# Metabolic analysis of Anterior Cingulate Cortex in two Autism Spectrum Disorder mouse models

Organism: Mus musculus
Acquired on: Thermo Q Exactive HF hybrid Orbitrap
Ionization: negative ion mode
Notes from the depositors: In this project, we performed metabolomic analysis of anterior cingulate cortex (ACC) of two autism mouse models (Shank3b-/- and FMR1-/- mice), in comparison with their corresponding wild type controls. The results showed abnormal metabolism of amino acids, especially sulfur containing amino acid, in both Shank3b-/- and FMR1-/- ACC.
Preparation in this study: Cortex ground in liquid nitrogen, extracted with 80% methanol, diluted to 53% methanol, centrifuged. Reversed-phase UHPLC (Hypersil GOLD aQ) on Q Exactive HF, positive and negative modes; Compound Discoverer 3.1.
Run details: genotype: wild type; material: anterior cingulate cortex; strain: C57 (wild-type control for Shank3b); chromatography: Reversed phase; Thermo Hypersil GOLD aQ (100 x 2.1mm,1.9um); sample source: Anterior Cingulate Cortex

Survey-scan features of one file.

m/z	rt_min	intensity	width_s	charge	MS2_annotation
116.9289	15.01	1.4e7	8	-
524.3005	15.01	1.2e7	6	1	LPS 18:0, C24H48NO9P [M-H]-
160.9360	15.01	7.2e6	8	-
262.0387	15.01	6.0e6	7	-
462.3007	15.01	4.0e6	4	1	C23H46NO6P [M-H]-
216.8543	15.01	3.8e6	6	-
261.0421	15.01	3.7e6	7	-
134.8952	15.01	3.7e6	7	-
220.0274	15.01	3.6e6	7	-
221.0236	15.01	3.3e6	7	-
153.0160	15.01	3.0e6	7	-
244.9548	15.01	2.5e6	5	-	C5H5BrF3N2O-
233.0434	15.01	2.4e6	6	-
152.0196	15.01	2.2e6	6	-
243.9585	15.01	2.2e6	5	-
200.8593	15.01	2.0e6	8	-
748.5312	15.01	1.9e6	12	1	C43H76NO7P [M-H]-
159.9396	15.01	1.9e6	8	-
230.9392	15.01	1.8e6	5	-
118.9246	15.01	1.6e6	8	-
117.9291	15.01	1.5e6	9	-
306.0462	15.01	1.5e6	7	-
229.9429	15.01	1.4e6	5	-
260.0461	15.01	1.3e6	7	-
409.2639	15.03	1.1e7	5	1
471.2100	15.03	1.3e6	12	1
453.2905	15.04	2.1e6	7	1	C22H45O7S-
269.2494	15.09	2.2e7	6	1
307.2650	15.12	3.1e7	6	1
596.3589	15.12	1.4e6	8	1
347.2437	15.12	1.3e6	14	1
342.2481	15.14	2.9e6	5	1
480.3108	15.17	1.6e7	6	1
357.2808	15.17	2.1e6	7	1
295.2650	15.20	7.7e6	9	1
343.1411	15.22	2.3e6	9	1
243.2155	15.25	2.4e6	14	-
283.1825	15.28	3.1e6	7	1
333.2808	15.29	3.8e6	7	1
383.1901	15.29	1.3e6	8	1
582.3789	15.31	1.4e7	6	1	LPC 18:0, C26H54NO7P [M+CH3COO]-
806.6301	15.31	2.0e6	4	1
571.4948	15.31	1.2e6	6	1
283.2643	15.33	9.1e8	6	1
389.2894	15.33	4.1e6	5	1
365.2680	15.33	2.6e6	6	1
388.2932	15.33	2.0e6	5	-
589.5190	15.33	1.5e6	5	1	C36H70NaO4-
619.4809	15.33	1.3e6	5	1
345.2824	15.34	2.6e6	6	1
567.5368	15.34	2.4e6	5	1
831.6779	15.34	2.0e6	5	1
337.2735	15.34	1.3e6	7	1
790.5416	15.35	1.6e7	9	1	C45H78NO8P [M-H]-
464.3158	15.36	2.1e6	4	1	C23H47NO6P-
359.2964	15.43	3.7e6	6	1
624.5591	15.43	2.4e6	9	1	C36H71NO3 [M+CH3COO]-
309.2805	15.45	8.4e7	6	1
607.4266	15.46	1.2e7	14	1
417.3234	15.46	3.4e6	5	1
453.2543	15.48	3.2e6	14	1
716.5260	15.48	1.3e6	10	1	PE 34:1, C39H76NO8P [M-H]-
308.2967	15.49	5.5e6	6	1
335.2965	15.58	1.3e6	6	1
857.5216	15.62	4.1e6	12	1
766.5413	15.70	1.0e7	9	1
769.5053	15.73	1.3e6	15	1	PG 36:4, C42H75O10P [M-H]-
883.5371	15.81	3.5e6	17	1	PI 38:5, C47H81O13P [M-H]-
789.6154	15.84	3.9e6	11	1	C43H86N2O8P-
311.2964	15.86	4.5e6	7	1
742.5418	15.86	1.7e6	11	1
792.5775	15.92	2.0e7	13	1
808.5737	15.92	2.0e6	14	1
892.6102	15.97	2.8e6	11	1	PC 40:6, C48H84NO8P [M+CH3COO]-
337.3120	15.98	7.7e6	8	1
336.3281	16.05	2.1e6	6	1
686.4064	16.05	1.8e6	71	-
685.4044	16.11	3.5e6	72	-
625.3830	16.13	2.9e6	64	1
547.4052	16.13	2.8e6	45	1
413.1863	16.13	1.8e6	25	1
818.5926	16.14	4.6e7	14	1
762.5097	16.14	1.6e7	6	1	PE 38:6, C43H74NO8P [M-H]-
335.2087	16.14	9.2e6	44	1
774.5467	16.14	5.3e6	8	1
834.5887	16.14	4.8e6	15	1
639.3987	16.14	2.6e6	33	1
427.2019	16.14	1.6e6	19	1
673.4832	16.16	1.8e6	15	1	PA 34:1, C37H71O8P [M-H]-
123.0124	16.22	1.7e6	60	-	C3H7O3S-
868.6104	16.29	4.9e6	12	1
846.6254	16.29	4.1e6	17	1	PC 36:1, C44H86NO8P [M+CH3COO]-
865.5055	16.30	1.8e6	9	1
700.5313	16.30	1.5e6	9	1	C39H76NO7P [M-H]-
788.5240	16.35	4.4e6	7	1	PE 40:7, C45H76NO8P [M-H]-
738.5104	16.35	4.3e6	7	1
622.5431	16.40	9.0e6	7	1	C38H72NO5-
562.5217	16.40	7.3e6	8	1
694.4741	16.40	1.4e6	8	1
339.3276	16.43	1.5e6	8	1
750.5469	16.46	2.4e6	8	1	C43H78NO7P [M-H]-
844.6100	16.49	3.3e6	16	1	PC 36:2, C44H84NO8P [M+CH3COO]-
864.5779	16.52	1.8e7	10	1	PC 38:6, C46H80NO8P [M+CH3COO]-
880.5737	16.52	1.9e6	10	1
365.3431	16.54	1.5e6	10	1
764.5225	16.57	3.3e6	7	1
834.5309	16.59	2.0e7	19	1	PS 40:6, C46H78NO10P [M-H]-
916.4738	16.59	3.0e6	18	2
885.5526	16.60	7.7e6	19	1	PI 38:4, C47H83O13P [M-H]-
726.5468	16.60	1.3e6	10	1	C41H77NO7P-
746.5151	16.65	1.1e7	8	1
790.5632	16.73	5.5e6	11	1
890.5947	16.75	2.4e6	10	1	PC 40:7, C48H82NO8P [M+CH3COO]-
840.5781	16.77	1.1e7	9	1
116.9290	16.88	1.7e6	2	-
